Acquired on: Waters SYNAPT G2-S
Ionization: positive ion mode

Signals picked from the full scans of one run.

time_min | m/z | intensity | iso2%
8.09 | 611.324 | 1.1e3 | -
8.09 | 479.244 | 9.6e2 | -
8.09 | 473.199 | 8.9e2 | -
8.09 | 415.212 | 7.9e2 | -
8.09 | 320.495 | 6.2e2 | -
8.09 | 438.243 | 6.0e2 | -
8.09 | 907.509 | 5.0e2 | -
8.09 | 197.115 | 4.1e2 | -
8.09 | 469.248 | 4.1e2 | -
8.09 | 264.901 | 3.0e2 | -
8.09 | 467.800 | 2.8e2 | -
8.11 | 211.095 | 3.1e3 | -
8.11 | 450.273 | 2.3e3 | -
8.11 | 461.265 | 2.2e3 | -
8.11 | 243.031 | 2.1e3 | -
8.11 | 480.241 | 2.0e3 | -
8.11 | 227.059 | 1.7e3 | -
8.11 | 420.214 | 1.0e3 | -
8.11 | 261.042 | 9.8e2 | -
8.11 | 245.071 | 8.0e2 | -
8.11 | 503.241 | 5.1e2 | -
8.11 | 462.770 | 4.8e2 | -
8.11 | 321.166 | 4.3e2 | -
8.11 | 209.049 | 4.3e2 | -
8.11 | 225.020 | 4.3e2 | -
8.11 | 388.734 | 4.0e2 | -
8.11 | 184.979 | 3.3e2 | -
8.13 | 487.260 | 3.3e3 | -
8.13 | 167.994 | 2.8e3 | -
8.13 | 491.791 | 2.5e3 | -
8.13 | 483.277 | 2.3e3 | -
8.13 | 759.433 | 1.9e3 | -
8.13 | 163.039 | 1.5e3 | -
8.13 | 217.047 | 1.2e3 | -
8.13 | 337.176 | 1.0e3 | -
8.13 | 429.889 | 9.3e2 | -
8.13 | 501.257 | 8.8e2 | -
8.13 | 380.220 | 6.1e2 | -
8.13 | 951.532 | 5.2e2 | -
8.13 | 611.353 | 5.0e2 | -
8.13 | 471.248 | 4.0e2 | -
8.13 | 347.819 | 4.0e2 | -
8.13 | 257.047 | 2.9e2 | -
8.15 | 472.287 | 2.6e3 | -
8.15 | 191.104 | 2.1e3 | -
8.15 | 502.254 | 2.1e3 | -
8.15 | 227.037 | 1.7e3 | -
8.15 | 965.548 | 1.7e3 | -
8.15 | 211.064 | 1.6e3 | -
8.15 | 442.227 | 1.6e3 | -
8.15 | 195.099 | 1.4e3 | -
8.15 | 245.047 | 1.1e3 | -
8.15 | 217.081 | 1.1e3 | -
8.15 | 335.170 | 9.7e2 | -
8.15 | 229.075 | 9.7e2 | -
8.15 | 258.054 | 9.3e2 | -
8.15 | 633.338 | 9.2e2 | -
8.15 | 484.783 | 8.1e2 | -
8.15 | 633.369 | 5.2e2 | -
8.15 | 249.110 | 4.1e2 | -
8.15 | 199.064 | 3.8e2 | -
8.15 | 133.101 | 3.1e2 | -
8.15 | 253.075 | 2.8e2 | -
8.15 | 195.121 | 2.2e2 | -
8.16 | 701.491 | 3.0e3 | -
8.16 | 362.241 | 2.8e3 | -
8.16 | 655.349 | 1.8e3 | -
8.16 | 444.563 | 1.6e3 | -
8.16 | 421.209 | 1.3e3 | -
8.16 | 340.259 | 1.0e3 | -
8.16 | 159.117 | 8.0e2 | -
8.16 | 410.747 | 6.8e2 | -
8.16 | 506.795 | 6.7e2 | -
8.16 | 309.203 | 4.8e2 | -
8.16 | 263.088 | 4.5e2 | -
8.16 | 251.923 | 3.5e2 | -
8.16 | 449.887 | 3.5e2 | -
8.16 | 119.086 | 2.9e2 | -
8.16 | 210.116 | 2.4e2 | -
8.18 | 509.274 | 3.2e3 | -
8.18 | 494.300 | 2.5e3 | -
8.18 | 351.851 | 2.2e3 | -
8.18 | 524.268 | 2.2e3 | -
8.18 | 513.804 | 2.0e3 | -
8.18 | 177.127 | 1.6e3 | -
8.18 | 803.460 | 1.5e3 | -
8.18 | 1009.575 | 1.5e3 | -
8.18 | 191.143 | 1.2e3 | -
8.18 | 349.846 | 1.0e3 | -
8.18 | 523.269 | 9.2e2 | -
8.18 | 217.120 | 8.8e2 | -
8.18 | 402.233 | 8.2e2 | -
8.18 | 561.250 | 7.8e2 | -
8.18 | 253.016 | 7.3e2 | -
8.18 | 464.562 | 4.8e2 | -
8.18 | 237.043 | 4.7e2 | -
8.18 | 108.959 | 4.6e2 | -
8.20 | 236.167 | 2.1e3 | -
8.20 | 505.290 | 2.1e3 | -
8.20 | 677.363 | 2.1e3 | -
8.20 | 459.238 | 1.9e3 | -
8.20 | 464.240 | 1.1e3 | -
8.20 | 161.132 | 6.2e2 | -
8.20 | 513.275 | 5.8e2 | -
8.20 | 253.108 | 5.7e2 | -
8.20 | 287.146 | 5.2e2 | -
8.20 | 655.378 | 4.9e2 | -
8.20 | 399.162 | 4.5e2 | -
8.20 | 104.071 | 4.2e2 | -
8.20 | 677.393 | 3.9e2 | -
8.20 | 685.349 | 3.7e2 | -
8.20 | 663.335 | 3.3e2 | -
8.20 | 355.170 | 3.3e2 | -
8.22 | 516.313 | 2.8e3 | -
8.22 | 277.104 | 2.7e3 | -
8.22 | 531.286 | 2.7e3 | -
8.22 | 527.303 | 2.2e3 | -
8.22 | 546.281 | 2.0e3 | -
8.22 | 473.913 | 1.7e3 | -
8.22 | 699.375 | 1.4e3 | -
8.22 | 847.485 | 1.3e3 | -
8.22 | 1053.596 | 1.3e3 | -
8.22 | 329.192 | 1.0e3 | -
8.22 | 432.760 | 9.5e2 | -
8.22 | 424.246 | 8.5e2 | -
8.22 | 528.809 | 7.8e2 | -
8.22 | 361.855 | 7.4e2 | -
8.22 | 545.283 | 6.9e2 | -
8.22 | 371.848 | 4.8e2 | -
8.22 | 254.107 | 4.6e2 | -
8.22 | 523.303 | 4.2e2 | -
8.22 | 258.149 | 4.0e2 | -
8.22 | 190.873 | 3.4e2 | -
8.22 | 283.151 | 3.2e2 | -
8.22 | 130.966 | 2.7e2 | -
8.23 | 535.816 | 2.0e3 | -
8.23 | 486.253 | 1.4e3 | -
8.23 | 364.520 | 9.1e2 | -
8.23 | 721.389 | 8.0e2 | -
8.23 | 232.191 | 7.0e2 | -
8.23 | 437.237 | 4.6e2 | -
8.23 | 265.164 | 4.5e2 | -
8.23 | 166.945 | 3.1e2 | -
8.26 | 553.301 | 2.3e3 | -
8.26 | 557.830 | 2.2e3 | -
8.26 | 549.317 | 1.9e3 | -
8.26 | 568.295 | 1.5e3 | -
8.26 | 1097.626 | 1.1e3 | -
8.26 | 376.530 | 1.1e3 | -
8.26 | 251.162 | 1.1e3 | -
8.26 | 267.157 | 5.8e2 | -
8.26 | 409.185 | 5.8e2 | -
8.26 | 550.823 | 5.6e2 | -
8.26 | 311.890 | 4.7e2 | -
8.26 | 431.226 | 4.5e2 | -
8.26 | 249.886 | 4.4e2 | -
8.26 | 221.161 | 4.3e2 | -
8.26 | 194.962 | 3.4e2 | -
8.26 | 187.003 | 3.3e2 | -
8.26 | 379.256 | 3.2e2 | -
8.28 | 538.325 | 2.9e3 | -
8.28 | 488.589 | 1.5e3 | -
8.28 | 135.081 | 1.1e3 | -
8.28 | 446.259 | 1.0e3 | -
8.28 | 891.512 | 1.0e3 | -
8.28 | 379.197 | 1.0e3 | -
8.28 | 454.773 | 9.9e2 | -
8.28 | 508.266 | 9.2e2 | -
8.28 | 235.130 | 8.7e2 | -
8.28 | 567.297 | 8.4e2 | -
8.28 | 465.237 | 8.4e2 | -
8.28 | 386.524 | 8.0e2 | -
8.28 | 399.198 | 7.5e2 | -
8.28 | 283.115 | 6.9e2 | -
8.28 | 280.872 | 5.8e2 | -
8.28 | 317.049 | 4.8e2 | -
8.28 | 377.198 | 4.6e2 | -
8.28 | 293.135 | 4.6e2 | -
8.28 | 367.172 | 4.0e2 | -
8.28 | 517.938 | 3.9e2 | -
8.28 | 271.151 | 3.4e2 | -
8.28 | 350.892 | 3.4e2 | -
8.28 | 139.054 | 3.0e2 | -
8.28 | 392.816 | 2.2e2 | -
8.29 | 560.337 | 2.8e3 | -
8.29 | 579.843 | 2.2e3 | -
8.29 | 575.313 | 2.0e3 | -
8.29 | 571.330 | 1.9e3 | -
8.29 | 590.307 | 1.9e3 | -
8.29 | 401.201 | 1.7e3 | -
8.29 | 393.872 | 1.7e3 | -
8.29 | 1141.652 | 1.1e3 | -
8.29 | 468.272 | 1.1e3 | -
8.29 | 589.309 | 9.4e2 | -
8.29 | 388.549 | 7.9e2 | -
8.29 | 423.860 | 7.0e2 | -
8.29 | 391.540 | 6.5e2 | -
8.29 | 325.166 | 6.1e2 | -
8.29 | 146.996 | 5.0e2 | -
8.29 | 635.386 | 2.5e2 | -
8.31 | 476.785 | 1.3e3 | -
8.31 | 935.536 | 1.1e3 | -
8.31 | 530.278 | 9.9e2 | -
8.31 | 416.535 | 8.2e2 | -
8.31 | 208.097 | 8.1e2 | -
8.31 | 400.534 | 7.8e2 | -
8.31 | 313.162 | 6.1e2 | -
8.31 | 594.849 | 6.0e2 | -
8.31 | 503.268 | 5.8e2 | -
8.31 | 195.948 | 4.7e2 | -
8.31 | 406.549 | 4.4e2 | -
8.31 | 487.752 | 4.2e2 | -
8.31 | 267.120 | 4.2e2 | -
8.31 | 335.182 | 2.7e2 | -
8.33 | 582.350 | 2.0e3 | -
8.33 | 415.876 | 1.8e3 | -
8.33 | 597.326 | 1.7e3 | -
8.33 | 405.880 | 1.6e3 | -
8.33 | 593.343 | 1.6e3 | -
8.33 | 612.320 | 1.5e3 | -
8.33 | 601.855 | 1.4e3 | -
8.33 | 408.546 | 1.1e3 | -
8.33 | 403.225 | 9.9e2 | -
8.33 | 1185.674 | 8.6e2 | -
8.33 | 438.538 | 8.4e2 | -
8.33 | 431.212 | 7.9e2 | -
8.33 | 291.156 | 7.4e2 | -
8.33 | 415.210 | 7.0e2 | -
8.33 | 265.140 | 5.7e2 | -
8.33 | 547.331 | 3.4e2 | -
8.33 | 131.086 | 2.9e2 | -
8.34 | 199.130 | 2.4e3 | -
8.34 | 420.555 | 2.1e3 | -
8.34 | 498.799 | 1.4e3 | -
8.34 | 490.285 | 1.1e3 | -
8.34 | 509.262 | 1.1e3 | -
8.34 | 552.292 | 9.2e2 | -
8.34 | 979.566 | 8.7e2 | -
8.34 | 309.166 | 8.6e2 | -
8.34 | 148.958 | 7.5e2 | -
8.34 | 341.848 | 7.4e2 | -
8.34 | 417.899 | 7.1e2 | -
8.34 | 479.293 | 6.6e2 | -
8.34 | 453.212 | 5.9e2 | -
8.34 | 225.146 | 5.9e2 | -
8.34 | 177.112 | 5.4e2 | -
8.34 | 192.940 | 5.0e2 | -
8.34 | 591.362 | 4.4e2 | -
8.36 | 299.110 | 3.5e3 | -
8.36 | 619.338 | 1.7e3 | -
8.36 | 254.172 | 1.6e3 | -
8.36 | 222.146 | 1.3e3 | -
8.36 | 512.298 | 1.2e3 | -
8.36 | 430.552 | 1.1e3 | -
8.36 | 531.276 | 1.1e3 | -
8.36 | 261.013 | 1.0e3 | -
8.36 | 423.221 | 9.2e2 | -
8.36 | 604.364 | 8.5e2 | -
8.36 | 623.870 | 8.1e2 | -
8.36 | 634.335 | 7.8e2 | -
8.36 | 281.172 | 7.8e2 | -
8.36 | 615.357 | 7.3e2 | -
8.36 | 202.872 | 6.6e2 | -
8.36 | 429.884 | 4.9e2 | -
8.36 | 221.138 | 4.7e2 | -
8.36 | 283.151 | 4.0e2 | -
8.36 | 285.131 | 3.2e2 | -
8.38 | 648.359 | 1.9e3 | -
8.38 | 520.812 | 1.7e3 | -
8.38 | 241.141 | 1.5e3 | -
8.38 | 356.523 | 1.4e3 | -
8.38 | 607.263 | 1.3e3 | -
8.38 | 641.352 | 1.1e3 | -
8.38 | 435.566 | 9.8e2 | -
8.38 | 574.305 | 9.0e2 | -
8.38 | 1023.593 | 7.9e2 | -
8.38 | 1023.578 | 7.4e2 | -
8.38 | 445.227 | 7.4e2 | -
8.38 | 501.308 | 6.4e2 | -
8.38 | 150.113 | 5.4e2 | -
8.38 | 432.576 | 5.2e2 | -
8.38 | 323.181 | 4.7e2 | -
8.38 | 525.291 | 4.2e2 | -
8.38 | 279.918 | 4.1e2 | -
8.41 | 542.825 | 1.5e3 | -
8.41 | 553.290 | 1.1e3 | -
8.41 | 233.913 | 9.3e2 | -
8.41 | 217.120 | 8.4e2 | -
8.41 | 251.125 | 6.3e2 | -
8.41 | 233.115 | 6.3e2 | -
8.41 | 184.170 | 5.8e2 | -
8.41 | 663.364 | 5.7e2 | -
8.41 | 222.113 | 5.4e2 | -
8.41 | 325.189 | 4.5e2 | -
8.41 | 286.893 | 4.0e2 | -
8.41 | 347.172 | 4.0e2 | -
8.41 | 424.890 | 3.4e2 | -
8.41 | 377.190 | 2.9e2 | -
8.42 | 454.578 | 2.6e3 | -
8.42 | 371.198 | 2.5e3 | -
8.42 | 175.007 | 2.2e3 | -
8.42 | 193.017 | 1.8e3 | -
8.42 | 232.005 | 1.6e3 | -
8.42 | 119.049 | 1.6e3 | -
8.42 | 211.028 | 1.2e3 | -
8.42 | 174.128 | 1.1e3 | -
8.42 | 670.372 | 1.1e3 | -
8.42 | 534.310 | 1.0e3 | -
8.42 | 449.906 | 9.7e2 | -
8.42 | 223.005 | 8.3e2 | -
8.42 | 1067.615 | 7.6e2 | -
8.42 | 369.191 | 7.5e2 | -
8.42 | 523.318 | 7.1e2 | -
8.42 | 596.318 | 7.0e2 | -
8.42 | 405.210 | 6.2e2 | -
8.42 | 237.146 | 5.9e2 | -
8.42 | 172.095 | 4.7e2 | -
8.42 | 337.161 | 4.3e2 | -
8.42 | 361.200 | 4.1e2 | -
8.42 | 139.042 | 4.1e2 | -
8.42 | 465.247 | 3.8e2 | -
8.42 | 459.236 | 3.0e2 | -
8.44 | 385.873 | 3.5e3 | -
8.44 | 469.253 | 1.7e3 | -
8.44 | 556.324 | 1.2e3 | -
8.44 | 564.837 | 1.1e3 | -
8.44 | 618.330 | 7.6e2 | -
8.44 | 383.868 | 7.3e2 | -
8.44 | 1111.643 | 6.8e2 | -
8.44 | 692.384 | 6.5e2 | -
8.44 | 287.181 | 5.4e2 | -
8.44 | 330.176 | 5.1e2 | -
8.44 | 244.868 | 5.0e2 | -
8.44 | 420.218 | 4.3e2 | -
8.44 | 406.532 | 3.8e2 | -
8.44 | 119.086 | 2.8e2 | -
8.44 | 208.883 | 2.8e2 | -
8.44 | 303.081 | 2.6e2 | -
8.46 | 281.099 | 9.0e2 | -
8.46 | 207.136 | 7.4e2 | -
8.46 | 219.174 | 6.6e2 | -
8.46 | 195.036 | 6.1e2 | -
8.46 | 464.581 | 5.8e2 | -
8.46 | 398.542 | 4.4e2 | -
8.46 | 405.872 | 4.3e2 | -
8.46 | 393.219 | 4.3e2 | -
8.46 | 331.176 | 4.1e2 | -
8.46 | 453.894 | 3.8e2 | -
8.46 | 1155.662 | 3.6e2 | -
8.46 | 640.844 | 3.0e2 | -
8.46 | 447.795 | 2.9e2 | -
8.47 | 589.327 | 3.4e3 | -
8.47 | 315.178 | 2.8e3 | -
8.47 | 400.548 | 2.6e3 | -
8.47 | 483.928 | 1.2e3 | -
8.47 | 263.162 | 6.8e2 | -
8.47 | 586.850 | 6.7e2 | -
8.47 | 414.268 | 6.4e2 | -
8.47 | 597.314 | 6.1e2 | -
8.47 | 102.970 | 5.5e2 | -
8.47 | 578.336 | 5.3e2 | -
8.47 | 714.397 | 4.9e2 | -
8.47 | 192.911 | 4.1e2 | -
8.47 | 262.894 | 3.3e2 | -
8.47 | 179.126 | 2.9e2 | -
8.49 | 611.341 | 1.8e3 | -
8.49 | 498.604 | 1.2e3 | -
8.49 | 449.235 | 6.8e2 | -
8.49 | 232.927 | 6.2e2 | -
8.49 | 421.203 | 4.2e2 | -
8.49 | 271.152 | 4.2e2 | -
8.49 | 281.136 | 4.1e2 | -
8.49 | 736.410 | 4.0e2 | -
8.49 | 489.256 | 3.2e2 | -
8.49 | 236.878 | 3.2e2 | -
8.49 | 337.198 | 3.0e2 | -
8.49 | 361.219 | 2.9e2 | -
8.51 | 415.223 | 1.8e3 | -
8.51 | 513.280 | 1.0e3 | -
8.51 | 277.140 | 8.6e2 | -
8.51 | 387.224 | 6.0e2 | -
8.51 | 239.125 | 5.3e2 | -
8.51 | 347.817 | 5.3e2 | -
8.51 | 405.226 | 4.7e2 | -
8.51 | 201.887 | 4.6e2 | -
8.51 | 205.957 | 4.4e2 | -
8.51 | 355.199 | 4.3e2 | -
8.51 | 141.071 | 3.0e2 | -
8.51 | 128.964 | 2.7e2 | -
8.53 | 173.165 | 2.0e3 | -
8.53 | 237.109 | 1.6e3 | -
8.53 | 203.104 | 1.3e3 | -
8.53 | 220.934 | 8.7e2 | -
8.53 | 429.899 | 8.3e2 | -
8.53 | 264.872 | 6.9e2 | -
8.53 | 633.353 | 6.7e2 | -
8.53 | 243.153 | 6.4e2 | -
8.53 | 195.147 | 6.4e2 | -
8.53 | 166.968 | 5.2e2 | -
8.53 | 463.909 | 4.6e2 | -
